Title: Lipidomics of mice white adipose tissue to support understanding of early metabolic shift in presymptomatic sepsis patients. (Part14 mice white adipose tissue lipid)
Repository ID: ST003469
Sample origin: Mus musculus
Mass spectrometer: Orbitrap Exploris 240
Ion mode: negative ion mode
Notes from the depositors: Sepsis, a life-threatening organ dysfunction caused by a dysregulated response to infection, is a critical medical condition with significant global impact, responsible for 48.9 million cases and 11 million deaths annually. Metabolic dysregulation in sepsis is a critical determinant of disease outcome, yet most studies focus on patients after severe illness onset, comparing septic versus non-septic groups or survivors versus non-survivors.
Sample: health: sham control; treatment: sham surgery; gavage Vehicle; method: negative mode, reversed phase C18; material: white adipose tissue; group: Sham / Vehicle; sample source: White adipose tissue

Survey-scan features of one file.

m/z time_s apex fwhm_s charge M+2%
219.845 446 6.1e5 14 - -
221.025 446 2.5e5 14 - -
207.837 447 4.5e5 12 - -
217.866 447 2.4e5 15 - -
215.868 448 3.4e5 15 - -
914.027 451 1.1e6 7 1 65
912.029 451 9.5e5 7 1 -
904.999 451 4.1e5 7 1 51
902.000 451 3.3e5 5 1 -
904.001 452 4.3e5 9 - -
973.078 452 4.4e5 9 - -
948.082 452 3.9e5 9 - -
203.087 453 1.2e6 11 - -
901.179 453 6.2e5 8 1 -
1000.092 453 4.5e5 10 - -
968.083 453 2.3e6 10 1 98
892.171 453 1.0e6 8 - -
953.120 453 6.7e5 10 - -
1002.092 453 3.2e5 10 1 -
920.081 454 1.2e6 10 - -
921.083 454 1.2e6 10 - -
859.184 454 9.5e5 10 - -
860.185 454 9.2e5 10 1 48
945.083 454 8.4e5 9 1 76
956.051 454 8.4e5 8 - -
838.187 454 8.4e5 8 1 -
671.100 454 7.8e5 8 1 44
946.018 454 7.3e5 9 1 38
955.120 454 5.2e5 11 1 -
982.083 454 4.9e5 8 1 44
745.208 454 4.1e5 6 - -
749.580 454 2.6e5 8 - -
950.093 454 2.4e5 7 - -
893.159 455 1.5e6 9 1 86
930.114 455 9.6e5 9 1 -
653.086 455 9.2e5 8 - -
852.574 455 6.2e5 10 - -
946.156 455 4.8e5 9 - -
812.127 455 4.6e5 5 - -
249.978 455 3.7e5 81 - -
804.105 455 3.0e5 9 - -
727.107 455 2.6e6 9 1 62
654.086 455 7.2e5 7 1 -
1001.094 455 4.0e5 9 - -
813.125 455 3.9e5 7 1 -
880.153 455 3.4e5 7 - -
201.071 455 3.2e5 7 - -
952.050 456 1.8e6 9 1 96
944.020 456 1.3e6 9 1 -
811.127 456 5.4e5 7 - -
203.074 456 4.1e5 14 - -
949.086 456 3.7e5 9 - -
745.066 456 2.9e5 3 - -
981.062 456 2.8e5 7 - -
339.200 456 2.7e5 12 - -
863.180 456 2.3e5 8 - -
937.102 457 1.3e6 11 1 16
788.523 457 1.3e6 8 1 16
942.021 457 1.1e6 9 1 -
954.122 457 5.6e5 9 - -
853.134 457 4.7e5 10 1 89
957.054 457 4.4e5 6 - -
856.133 457 4.2e5 7 - -
580.495 457 4.0e5 5 - -
227.495 457 2.3e5 11 - -
858.187 457 2.3e5 10 - -
963.079 457 4.9e5 5 1 46
881.154 457 2.6e5 9 - -
909.059 457 2.6e5 16 - -
916.109 457 2.3e5 8 - -
853.579 458 3.5e5 11 - -
810.528 458 2.8e5 11 - -
931.157 459 2.9e5 6 - -
685.150 461 6.0e5 8 - -
686.152 461 4.3e5 10 - -
967.175 461 3.0e5 8 1 -
505.051 461 9.6e5 7 - -
716.145 461 6.5e5 9 - -
857.123 461 3.2e5 13 1 -
847.087 462 7.1e5 9 - -
446.085 462 3.8e5 7 - -
507.049 462 2.6e5 7 - -
447.082 462 2.6e5 6 - -
668.067 462 2.3e5 5 - -
593.122 463 2.3e6 9 1 -
870.547 463 1.0e6 9 1 19
445.084 463 7.8e5 7 - -
641.106 463 6.6e5 5 1 35
952.098 463 6.6e5 7 1 60
917.166 463 5.5e5 8 1 36
792.532 463 3.5e5 10 1 40
687.149 463 3.5e5 6 - -
938.535 463 2.9e5 9 1 -
828.196 463 2.5e5 7 - -
683.173 463 2.4e5 14 - -
373.045 463 2.3e5 12 - -
820.188 463 2.4e6 7 1 58
757.191 463 1.2e6 7 1 54
830.194 463 9.8e5 7 1 33
890.090 463 9.5e5 9 1 -
900.120 463 7.8e5 8 1 -
506.051 463 4.5e5 7 - -
942.069 463 4.4e5 8 1 90
971.100 463 4.0e5 10 - -
880.061 463 3.7e5 10 1 -
1000.505 463 3.6e5 7 1 -
860.519 463 2.4e5 5 1 -
872.186 464 1.6e6 5 - -
829.194 464 1.1e6 8 - -
849.084 464 6.4e5 8 1 -
916.166 464 5.6e5 8 - -
932.518 464 5.6e5 9 1 -
848.087 464 5.4e5 9 - -
717.144 464 3.2e5 7 1 -
907.057 464 3.1e5 13 - -
905.061 464 2.8e5 7 1 -
919.100 464 2.5e5 9 1 -
915.090 465 4.3e5 9 1 60
961.069 465 2.7e5 8 - -
972.101 465 3.0e5 8 - -
256.955 467 3.5e5 20 - -
341.049 467 2.4e5 20 - -
210.950 468 4.5e5 20 - -
207.837 468 2.9e5 15 - -
221.842 469 3.6e5 15 - -
221.025 469 2.8e5 15 - -
215.868 469 2.5e5 14 - -
968.096 469 6.3e5 15 - -
219.845 469 5.0e5 16 - -
205.840 469 2.8e5 14 - -
977.132 469 2.5e5 8 1 49
966.103 470 5.6e5 14 1 -
956.074 470 3.7e5 9 1 -
842.035 471 1.0e6 8 1 -
862.092 472 2.7e6 8 1 82
844.032 472 1.3e6 8 1 64
872.119 472 8.3e5 7 1 50
878.139 472 2.7e5 8 - -
815.175 473 5.7e5 8 1 -
569.086 474 6.3e5 10 1 -
830.582 474 5.0e5 15 - -
941.159 474 2.6e5 8 1 35
879.194 474 2.0e6 11 1 68
931.132 474 4.6e5 9 - -
1012.124 474 3.1e5 8 1 -
521.082 475 1.5e6 10 1 31
1007.149 475 8.1e5 21 1 108
896.186 475 8.1e5 8 - -
898.187 475 7.0e5 8 1 30
929.132 475 3.7e5 11 1 -
956.153 475 2.7e5 7 1 75
922.076 476 2.1e6 7 1 99
567.088 476 1.9e6 10 1 -
960.052 476 1.4e6 7 1 46
958.059 476 9.8e5 10 1 -
903.154 476 9.6e5 8 1 72
897.193 476 7.7e5 8 - -
1018.020 476 5.3e5 8 1 -
896.563 476 2.8e5 12 1 -
1028.048 476 9.9e5 7 1 103
1020.018 476 7.1e5 7 1 62
1038.076 476 6.3e5 8 1 74
971.082 476 3.1e5 7 1 -
738.508 477 1.4e6 8 1 -
600.244 477 2.8e5 6 1 69
1039.131 480 2.6e5 3 - -
1050.151 481 2.4e6 15 1 85
882.193 481 7.3e5 12 1 -
803.105 482 1.5e6 14 1 -
878.125 482 5.0e5 8 - -
806.104 482 4.7e5 14 - -
967.172 482 4.1e5 10 - -
1065.210 482 2.5e5 5 - -
939.169 482 9.1e5 9 - -
1045.177 482 7.3e5 8 - -
996.125 482 4.5e5 4 - -
933.226 483 4.4e5 7 - -
440.888 483 4.4e5 17 - -
1101.052 483 2.7e5 4 - -
972.222 484 9.8e5 12 1 -
805.104 484 8.1e5 17 - -
1006.154 484 7.1e5 9 - -
1043.174 484 6.0e5 6 - -
997.122 484 5.1e5 10 - -
986.214 484 3.9e5 8 - -
1000.125 484 3.2e5 8 - -
298.046 484 2.7e6 8 - -
952.134 484 1.9e6 6 - -
956.122 484 1.6e6 8 1 27
1068.065 484 1.3e6 8 - -
1044.177 484 8.3e5 8 - -
940.171 484 7.9e5 10 - -
1066.069 484 6.7e5 11 1 -
995.124 484 5.4e5 9 - -
238.312 484 5.0e5 6 - -
968.168 484 4.6e5 8 - -
879.124 484 3.9e5 6 - -
1147.094 484 3.3e5 5 - -
238.561 484 2.7e5 5 - -
1070.065 485 1.1e6 8 - -
